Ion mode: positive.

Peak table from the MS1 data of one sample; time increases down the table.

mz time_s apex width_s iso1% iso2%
294.867 1088 6.1e0 3 - -
100.011 1089 6.1e0 5 - -
103.957 1089 6.1e0 5 - -
134.472 1089 5.1e0 5 - -
247.867 1089 1.5e1 4 - -
217.860 1090 1.3e1 5 - -
552.678 1090 9.1e0 5 - -
642.646 1091 4.1e0 5 - -
710.571 1091 3.0e0 4 - -
509.717 1091 1.7e1 6 - -
157.998 1091 1.2e1 6 - -
380.796 1091 6.7e0 3 - -
454.786 1091 4.1e0 6 - -
147.971 1092 1.6e1 7 - -
153.003 1092 7.1e0 3 - -
156.972 1092 1.7e1 7 - -
259.893 1093 2.8e1 6 - -
180.985 1093 5.1e0 3 - -
101.010 1093 4.1e0 3 - -
435.717 1093 6.1e0 3 - -
579.658 1093 2.0e0 3 - -
193.926 1094 1.4e1 4 - -
100.016 1094 7.1e0 6 - -
142.658 1094 4.9e0 3 - -
176.971 1094 5.1e0 3 - -
264.880 1095 9.1e0 4 - -
257.892 1095 5.7e0 4 - -
481.740 1095 1.2e1 2 - -
124.961 1095 9.1e0 4 - -
176.971 1095 5.1e0 3 - -
138.971 1096 9.1e0 4 - -
100.927 1096 6.1e0 4 - -
100.964 1096 3.0e0 4 - -
115.967 1096 2.3e1 4 - -
256.892 1096 1.8e1 4 - -
181.005 1096 4.1e0 4 - -
125.963 1097 9.1e0 4 - -
334.870 1097 5.1e0 9 - -
191.934 1097 5.1e0 5 - -
113.866 1098 3.0e0 3 - -
101.962 1099 9.1e0 5 - -
303.892 1100 1.4e1 3 - -
285.894 1100 7.5e0 7 - -
130.008 1100 5.1e0 6 - -
226.895 1100 2.0e0 5 - -
121.957 1101 2.0e0 3 - -
414.758 1101 9.9e0 5 - -
101.968 1102 6.1e0 4 - -
100.932 1102 4.1e0 7 - -
363.789 1102 2.5e1 5 - -
138.975 1102 8.1e0 6 - -
112.021 1102 6.1e0 4 - -
145.934 1103 3.5e1 9 - -
115.965 1103 1.7e1 6 - -
124.950 1103 4.1e0 4 - -
131.977 1104 1.2e1 3 - -
126.964 1104 1.1e1 3 - -
113.900 1104 3.0e0 3 - -
110.019 1104 1.1e1 6 - -
109.968 1104 4.1e0 4 - -
140.962 1105 1.7e1 4 - -
510.817 1105 4.1e0 3 - -
146.982 1105 3.0e0 4 - -
248.866 1106 9.1e0 3 - -
453.787 1106 1.7e1 7 - -
100.508 1106 8.1e0 6 - -
137.968 1106 7.1e0 6 - -
124.963 1106 3.0e0 4 - -
159.970 1107 2.9e1 8 - -
263.873 1108 2.1e1 4 - -
149.961 1108 1.0e1 3 - -
412.753 1108 2.0e0 4 - -
185.989 1108 6.1e0 7 - -
102.090 1108 4.2e0 5 - -
100.933 1109 1.0e1 4 - -
100.511 1110 8.1e0 4 - -
147.935 1110 2.0e0 4 - -
217.863 1111 1.1e1 4 - -
238.369 1111 4.1e0 3 - -
246.870 1111 3.4e1 5 - -
107.952 1112 1.3e1 9 - -
262.858 1112 1.1e1 4 - -
125.973 1112 7.1e0 3 - -
453.785 1113 1.6e1 4 - -
140.960 1114 1.0e1 5 - -
102.094 1114 5.1e0 7 - -
101.043 1114 3.0e0 5 - -
131.936 1115 5.1e0 3 - -
141.845 1115 3.0e0 7 - -
159.970 1115 2.4e1 11 - -
163.944 1115 1.1e1 10 - -
131.973 1115 6.1e0 2 - -
318.793 1115 4.1e0 5 - -
112.957 1117 9.1e0 3 - -
107.953 1117 1.4e1 4 - -
138.978 1117 5.1e0 8 - -
246.871 1119 2.8e1 4 - -
126.958 1119 5.2e0 4 - -
137.966 1120 7.1e0 8 - -
135.950 1121 3.0e1 8 - -
156.966 1121 9.1e0 6 - -
111.973 1121 1.1e1 5 - -
185.990 1123 5.1e0 4 - -
126.966 1123 1.2e1 3 - -
101.971 1123 6.1e0 3 - -
111.033 1123 3.0e0 4 - -
112.955 1124 7.1e0 7 - -
100.516 1124 3.0e0 3 - -
139.964 1125 3.1e1 12 - -
149.950 1125 6.1e0 4 - -
111.969 1125 1.0e1 6 - -
142.961 1127 3.1e1 5 - -
259.895 1127 5.2e0 4 - -
408.793 1128 1.4e1 6 - -
263.866 1128 1.4e1 2 - -
115.976 1128 5.1e0 4 - -
186.960 1128 3.4e1 15 - -
101.966 1129 6.1e0 4 - -
253.827 1129 3.0e0 4 - -
100.510 1129 2.0e0 5 - -
131.970 1129 8.1e0 3 - -
310.830 1129 4.1e0 3 - -
318.800 1130 4.1e0 5 - -
258.887 1130 2.8e1 3 - -
184.981 1130 9.3e0 4 - -
291.867 1130 4.1e0 4 - -
149.957 1131 3.0e0 4 - -
125.970 1132 5.1e0 4 - -
213.912 1132 4.1e0 6 - -
185.994 1132 6.1e0 6 - -
114.971 1133 1.4e1 6 - -
453.785 1133 6.1e0 4 - -
264.875 1133 3.0e0 5 - -
143.960 1134 3.1e1 4 - -
391.804 1135 3.0e0 4 - -
145.932 1136 3.7e1 7 - -
142.962 1136 2.0e1 7 - -
258.897 1136 2.0e1 7 - -
114.962 1136 1.2e1 6 - -
275.900 1136 8.1e0 4 - -
149.952 1136 5.7e0 4 - -
101.969 1136 2.0e0 4 - -
254.872 1137 2.0e0 4 - -
185.990 1138 5.5e0 4 - -
153.954 1138 4.1e0 3 - -
111.983 1139 6.9e0 7 - -
149.957 1140 6.1e0 6 - -
124.955 1140 5.1e0 7 - -
130.012 1140 3.0e0 5 - -
163.943 1141 1.5e1 4 - -
156.965 1141 6.1e0 3 - -
151.947 1141 6.1e0 4 - -
303.884 1142 1.0e1 7 - -
221.072 1142 2.0e0 5 - -
102.092 1142 7.1e0 3 - -
106.996 1142 3.0e0 6 - -
101.969 1143 5.5e0 7 - -
140.968 1143 7.1e0 3 - -
141.003 1143 5.1e0 5 - -
144.952 1143 4.1e0 11 - -
161.964 1143 3.0e0 3 - -
201.023 1144 2.0e0 3 - -
142.963 1144 2.3e1 11 - -
241.886 1144 1.6e1 12 - -
138.973 1144 4.1e0 4 - -
259.891 1145 6.1e0 5 - -
263.878 1146 1.2e1 4 - -
243.873 1147 2.0e0 4 - -
125.961 1147 3.0e0 4 - -
133.954 1148 7.1e0 4 - -
163.943 1148 2.0e1 3 - -
159.965 1149 1.1e1 3 - -
144.979 1149 4.1e0 5 - -
297.083 1149 3.0e0 5 - -
223.070 1149 3.0e0 4 - -
102.091 1150 7.1e0 6 - -
235.871 1151 9.1e0 6 - -
155.007 1152 5.1e0 6 - -
142.965 1153 2.1e1 7 - -
140.966 1153 8.1e0 3 - -
111.033 1154 5.1e0 4 - -
107.950 1156 1.5e1 10 - -
111.975 1156 7.1e0 3 - -
262.865 1157 1.0e1 9 - -
183.962 1157 3.0e0 5 - -
408.786 1157 1.0e1 6 - -
101.967 1157 7.1e0 6 - -
115.966 1158 4.1e0 3 - -
131.977 1158 4.1e0 5 - -
258.886 1161 1.7e1 8 - -
263.870 1161 1.2e1 5 - -
115.937 1161 3.0e0 4 - -
154.968 1162 6.9e0 3 - -
111.971 1162 6.1e0 4 - -
137.964 1162 4.1e0 6 - -
100.934 1162 9.1e0 5 - -
102.095 1162 8.1e0 7 - -
139.022 1162 3.0e0 3 - -
124.951 1163 3.0e0 5 - -
139.963 1164 1.6e1 4 - -
145.962 1164 1.5e1 4 - -
163.944 1164 1.4e1 5 - -
280.861 1164 3.0e0 5 - -
119.956 1164 2.0e0 4 - -
114.976 1164 7.1e0 6 - -
126.957 1166 7.1e0 4 - -
137.972 1167 5.1e0 3 - -
